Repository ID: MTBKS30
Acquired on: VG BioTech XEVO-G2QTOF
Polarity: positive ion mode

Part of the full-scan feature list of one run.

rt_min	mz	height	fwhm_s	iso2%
7.37	130.966	1.7e2	4	-
7.37	141.981	1.6e2	2	-
7.37	449.100	1.2e2	5	-
7.38	634.301	1.6e2	4	-
7.38	102.033	1.3e2	3	-
7.38	186.979	1.2e2	4	-
7.38	184.985	4.3e2	12	-
7.38	253.211	1.8e2	4	-
7.38	149.931	1.6e2	5	-
7.38	188.955	1.8e2	3	-
7.38	171.147	1.8e2	4	-
7.41	186.957	1.8e2	4	-
7.42	223.990	2.5e2	1	-
7.42	139.984	1.9e2	2	-
7.42	130.966	1.4e2	4	-
7.43	156.992	2.1e2	4	-
7.43	509.183	1.4e2	6	-
7.43	156.989	1.3e2	4	-
7.43	153.127	2.0e2	7	-
7.43	449.116	1.6e2	4	-
7.43	539.263	1.2e2	4	-
7.43	148.060	1.2e2	2	-
7.44	465.230	1.5e2	3	-
7.44	167.999	1.2e2	2	-
7.44	139.988	2.9e2	2	-
7.45	149.933	1.5e2	3	-
7.45	128.951	1.5e2	10	-
7.45	1119.861	1.2e2	5	-
7.46	449.104	1.6e2	3	-
7.46	149.926	1.6e2	3	-
7.46	186.962	1.5e2	3	-
7.46	261.051	1.4e2	3	-
7.47	171.145	2.1e2	4	-
7.47	150.025	1.5e2	3	-
7.48	537.246	4.6e2	4	-
7.48	147.932	1.6e2	14	-
7.48	143.040	1.6e2	1	-
7.48	131.536	1.3e2	2	-
7.49	1004.313	1.9e2	2	-
7.49	519.240	4.5e2	3	-
7.49	449.238	1.4e2	5	-
7.50	188.958	1.6e2	3	-
7.50	199.170	1.9e2	3	-
7.50	130.047	1.5e2	1	-
7.50	1004.810	2.9e2	2	-
7.50	186.975	1.4e2	3	-
7.51	1004.559	2.7e2	7	-
7.51	176.090	1.5e2	2	-
7.51	509.188	1.4e2	1	-
7.51	449.114	1.3e2	2	-
7.51	153.131	1.2e2	4	-
7.51	186.983	1.5e2	5	-
7.51	1120.117	1.4e2	5	-
7.51	565.224	1.2e2	2	-
7.52	140.995	1.5e2	2	-
7.52	182.963	1.3e2	1	-
7.52	163.039	3.3e2	7	-
7.52	182.983	1.8e2	1	-
7.52	538.255	1.3e2	2	-
7.52	184.987	3.8e2	7	-
7.52	213.183	1.4e2	2	-
7.53	1004.318	2.6e2	3	-
7.53	295.226	1.7e2	2	-
7.53	195.993	1.6e2	5	-
7.54	158.987	1.4e2	2	-
7.54	316.287	3.2e2	4	-
7.54	139.985	3.0e2	3	-
7.54	130.963	1.6e2	1	-
7.54	149.931	1.4e2	7	-
7.54	519.249	1.4e2	3	-
7.54	106.085	1.2e2	4	-
7.54	110.020	3.5e2	3	-
7.54	188.959	2.4e2	3	-
7.54	190.956	2.0e2	3	-
7.54	251.200	1.6e2	3	-
7.55	316.284	3.9e2	4	-
7.55	186.955	2.3e2	1	-
7.55	184.984	3.9e2	3	-
7.55	111.521	3.5e2	7	-
7.55	147.933	1.3e2	5	-
7.55	224.169	1.2e2	3	-
7.58	147.928	1.4e2	3	-
7.58	130.008	2.4e2	5	-
7.59	90.510	1.8e2	4	-
7.59	91.500	1.3e2	3	-
7.59	141.984	1.6e2	5	-
7.60	94.044	1.3e2	4	-
7.60	223.983	1.3e2	1	-
7.61	139.984	1.6e2	1	-
7.61	491.314	2.5e2	1	-
7.61	153.126	2.5e2	4	-
7.61	113.017	2.2e2	3	-
7.61	186.979	1.8e2	4	-
7.61	102.012	1.3e2	2	-
7.61	130.966	1.2e2	3	-
7.61	355.100	1.6e2	2	-
7.61	297.243	1.2e2	3	-
7.62	491.295	3.8e2	2	-
7.62	492.303	2.0e2	1	-
7.62	148.057	1.9e2	1	-
